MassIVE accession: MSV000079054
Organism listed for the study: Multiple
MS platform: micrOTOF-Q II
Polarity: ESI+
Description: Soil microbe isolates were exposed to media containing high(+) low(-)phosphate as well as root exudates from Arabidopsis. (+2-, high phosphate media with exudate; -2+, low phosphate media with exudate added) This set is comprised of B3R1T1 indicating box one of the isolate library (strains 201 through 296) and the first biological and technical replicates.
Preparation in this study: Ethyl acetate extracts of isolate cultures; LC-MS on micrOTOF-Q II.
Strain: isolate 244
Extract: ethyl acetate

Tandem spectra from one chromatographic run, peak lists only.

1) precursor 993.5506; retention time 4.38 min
519.2610 999
520.2648 441
496.2939 221
521.2579 93
497.2914 76
568.7087 38
584.7827 38
690.2616 37
498.3719 24

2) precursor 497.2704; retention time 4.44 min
497.2760 999
441.2106 289
172.1089 89
156.1358 50
442.2129 47
397.1674 42
494.2530 38
495.2744 38
352.0969 33
354.1057 30
277.1702 21
322.8869 19
338.2254 19
443.2081 19
341.2304 18
457.1458 15

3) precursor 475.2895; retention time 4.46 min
363.1696 999
251.0450 627
307.1077 592
364.1738 200
308.1126 188
252.0508 169
419.2345 76
362.1819 64
420.2327 63
309.1172 59
472.2643 48
435.2658 39
433.2493 29
451.2530 27
473.3734 27

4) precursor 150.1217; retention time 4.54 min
150.1222 999
135.0978 571
134.0885 123
136.1006 99
120.0733 21
121.0825 13
122.0875 11

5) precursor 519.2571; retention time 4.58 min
519.2561 999
479.2652 767
480.2686 298
414.2202 123
481.2761 63
337.0818 50
516.2704 44
504.2061 43

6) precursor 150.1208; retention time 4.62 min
150.1224 999
135.0981 782
136.1025 92
134.0905 57
120.0732 50
133.0853 11

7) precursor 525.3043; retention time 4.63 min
525.3096 999
275.1196 292
482.2871 77
270.2726 61
481.2868 59
281.1321 46
136.1058 44
276.1305 35
300.8959 32
522.5903 30
507.4140 29

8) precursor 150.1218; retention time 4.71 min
150.1230 999
135.0982 731
134.0895 143
136.1002 60
121.0824 15
120.0701 9

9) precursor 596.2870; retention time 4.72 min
596.2928 999
497.2771 64
441.2171 37
498.2833 26
553.4435 7
499.2822 6

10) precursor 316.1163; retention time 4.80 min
316.1184 999
260.0555 556
300.2312 197
301.2363 123
263.0588 103
163.1046 99
300.0855 85
154.0070 83
262.0508 68
302.0778 50
237.1210 40
261.0562 40

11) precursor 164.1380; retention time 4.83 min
164.1384 999
149.1159 334
135.0959 227
134.0903 65
150.1257 52

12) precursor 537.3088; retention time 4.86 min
535.3016 999
537.3143 471
329.0859 241
330.0948 101
243.1327 85
497.2990 66
534.3922 62
315.1556 55
337.0977 53
229.1506 49
494.3079 44
347.0931 37
441.2086 37
493.3277 34

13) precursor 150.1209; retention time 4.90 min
150.1221 999
135.0970 794
134.0892 160
136.1010 105
120.0711 20

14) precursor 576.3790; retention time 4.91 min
576.3838 999
537.3882 31
573.5258 25
535.3072 25
572.3147 15
574.8542 12
574.5209 11
573.4138 11
539.4259 9

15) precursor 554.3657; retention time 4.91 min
554.3680 999
551.3203 341
552.3218 209
552.5197 27
511.3690 12
226.9542 9
263.2021 9
256.1451 8
270.2710 8
210.1138 8
327.1909 8
309.2645 7
551.7519 7
536.5163 7
311.2886 6
150.1252 5
514.2692 5
283.2555 5

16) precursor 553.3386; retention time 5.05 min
511.2901 999
482.2871 386
512.2968 331
481.2891 257
551.3535 113
550.6321 86
513.2978 84
483.2872 82
551.6193 79
507.3089 64
311.2884 44
347.1559 42
550.5051 41
449.2574 39
514.3659 26
313.1758 25

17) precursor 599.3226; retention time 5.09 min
599.3259 999
303.1917 17
309.1175 16
283.2620 15
583.3308 13
597.4954 12
596.6111 12
312.3168 11
382.8314 11
340.3482 10
139.1025 8
596.3919 8
137.1080 7
597.3297 7
328.1556 7
341.3494 7

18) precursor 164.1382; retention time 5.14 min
164.1376 999
149.1148 440
135.0998 321
134.0859 101
148.1006 97
150.1140 55

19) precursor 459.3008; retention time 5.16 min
456.4413 999
457.3543 681
347.1759 500
293.1203 488
456.7626 465
414.3600 318
419.3029 295

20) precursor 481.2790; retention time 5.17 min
481.2825 999
439.3073 241
441.3054 149
479.3412 122
437.2908 101
479.2407 51
440.3162 50
465.3681 44
243.1542 42
442.3149 40
456.2818 31
459.3288 31
455.2758 27

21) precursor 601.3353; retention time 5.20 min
328.1636 999
329.1692 226
599.3299 134
330.1668 49
597.3607 34
563.4244 33
598.8952 27
561.4072 21
598.3749 20
599.5303 18
347.1718 16
244.8370 15
505.2910 15
542.3240 13
346.1711 11

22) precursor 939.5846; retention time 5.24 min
937.5790 999
259.1670 217
935.5660 161
219.1714 145
661.4097 133
936.5753 106
631.4115 77
659.3955 73
662.4053 69
637.4108 52
935.8318 51
630.3790 49
203.0962 45
260.1756 40
527.3209 39
660.3917 38
443.2371 32
638.4139 32
302.1876 30
632.4153 30
584.3492 24

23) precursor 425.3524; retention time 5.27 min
425.3563 999
423.3195 144
222.9099 49
132.1119 34

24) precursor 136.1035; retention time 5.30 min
136.1060 999
121.0819 262
120.0742 98
122.0848 71

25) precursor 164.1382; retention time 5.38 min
164.1397 999
134.0892 360
135.0981 287
149.1172 192
148.1091 144
136.1032 38

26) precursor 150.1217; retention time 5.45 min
150.1236 999
135.0989 615
134.0932 95
136.1028 74
120.0731 39
121.0800 11
122.0894 11
148.1059 9
137.1046 8

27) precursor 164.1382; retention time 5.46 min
164.1386 999
149.1137 508
135.0961 309
134.0932 164
120.0744 86
150.1148 84
148.1060 39

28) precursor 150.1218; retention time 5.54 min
150.1215 999
135.0974 619
134.0881 104
136.1003 91
121.0802 20
122.0867 9
120.0731 9
148.0788 7

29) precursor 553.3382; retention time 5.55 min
497.2766 999
550.6295 506
551.6271 326
498.2817 262
441.2128 232
442.2099 76
499.2780 74
298.3521 61
551.3567 61
385.1575 37
515.2919 31
443.2024 25
313.1713 19

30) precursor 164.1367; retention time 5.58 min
164.1388 999
149.1148 260
135.0974 253
134.0872 185
148.1090 29

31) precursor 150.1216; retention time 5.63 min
150.1200 999
135.0959 554
136.0994 73
134.0898 66
120.0738 53
148.0996 8
122.0899 7

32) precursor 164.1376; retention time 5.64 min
164.1358 999
149.1129 231
135.0980 197
134.0890 189
148.1091 46
150.1203 41
136.1061 27

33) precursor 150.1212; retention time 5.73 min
150.1225 999
135.0977 619
134.0901 150
136.1014 82
120.0757 16

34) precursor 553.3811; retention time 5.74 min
313.1791 999
553.3856 410
314.1818 174
550.6269 126
551.6293 60
315.1770 56
263.1966 55
312.1718 19
298.3456 10
551.3663 10

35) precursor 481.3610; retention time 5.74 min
481.3624 999
263.1947 209
313.1790 85
264.1979 42
314.1898 14
312.1676 11
315.1787 11
479.3759 10
282.2132 7
478.3004 7

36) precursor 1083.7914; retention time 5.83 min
553.3896 999
313.1802 926
554.3914 294
314.1833 133
555.3923 80
263.1980 49
315.1804 41
556.3905 19
312.1741 13

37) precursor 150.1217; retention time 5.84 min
150.1219 999
135.0969 721
134.0880 117
136.1001 73
120.0707 30
122.0853 21
135.0229 9

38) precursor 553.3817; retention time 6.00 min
550.6308 999
551.6327 810
313.1805 764
312.1766 480
314.1761 119
551.4481 97
551.3455 77
298.3420 76
311.2862 72
263.2076 54
315.1784 51
270.2898 41

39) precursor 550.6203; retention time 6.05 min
507.3589 999
313.1842 855
509.3907 504
528.1864 328
312.1839 296
298.3464 280
510.3972 280
296.3441 256

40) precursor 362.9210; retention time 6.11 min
158.9609 999
226.9469 207
360.3989 207

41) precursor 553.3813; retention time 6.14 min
550.6277 999
551.6340 342
298.3443 111
313.1812 109
551.3701 76
216.9335 58
509.3873 39
314.1867 35
226.9487 34
511.3692 34

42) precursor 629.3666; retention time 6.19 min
629.3697 999
591.3954 22
341.3568 11
627.3582 11
626.3990 10

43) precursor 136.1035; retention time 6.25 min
136.1044 999
121.0790 390
122.0837 103

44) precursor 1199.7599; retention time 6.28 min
1197.7618 999
1195.7460 448
1196.7516 380
921.5897 236
259.1689 195
219.1734 125
922.5912 121
897.5958 100
919.5616 90
920.5643 74
898.5953 68
895.5753 67
260.1689 55
899.6149 55
896.5622 48
917.5555 34
900.6048 34
918.5670 32
872.9572 29
230.8965 29
923.5961 29
220.1825 25
901.6209 23
203.1014 21
1184.3427 20
261.1783 17

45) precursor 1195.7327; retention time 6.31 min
1195.7360 999
259.1675 833
1193.7236 623
921.5688 245
897.5907 211
260.1711 203
920.5577 173
896.5579 166
895.5681 158
922.5895 154
608.4200 120
203.1048 115
917.5491 111
226.9516 107
219.1733 102
919.5747 102
899.6017 98
898.6072 81
918.5530 75
893.5505 70
659.4365 55

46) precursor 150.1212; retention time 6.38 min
150.1217 999
135.0975 626
134.0898 112
136.1001 57
120.0715 42
137.1060 11

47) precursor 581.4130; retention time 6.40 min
341.2122 999
313.1796 809
581.4190 612
342.2147 183
314.1830 138
343.2095 76
291.2281 67
315.1807 55
340.2022 24
263.2031 23
292.2314 20
330.8810 19
312.1747 13
395.3306 13
331.8972 11

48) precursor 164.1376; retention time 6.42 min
164.1378 999
149.1147 371
135.0982 220
134.0890 113
148.1007 67
136.0981 65
120.0695 45
121.0761 40

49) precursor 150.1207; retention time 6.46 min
150.1230 999
135.0988 638
134.0909 150
136.1013 74
120.0748 21
121.0822 8
148.1108 7

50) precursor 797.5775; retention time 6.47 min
797.5834 999
136.0984 45
635.5544 30
783.2355 30
219.1715 27

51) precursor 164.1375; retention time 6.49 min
164.1394 999
149.1135 450
135.0987 219
134.0934 119
136.0984 57
120.0755 35
150.1230 31
146.0812 29
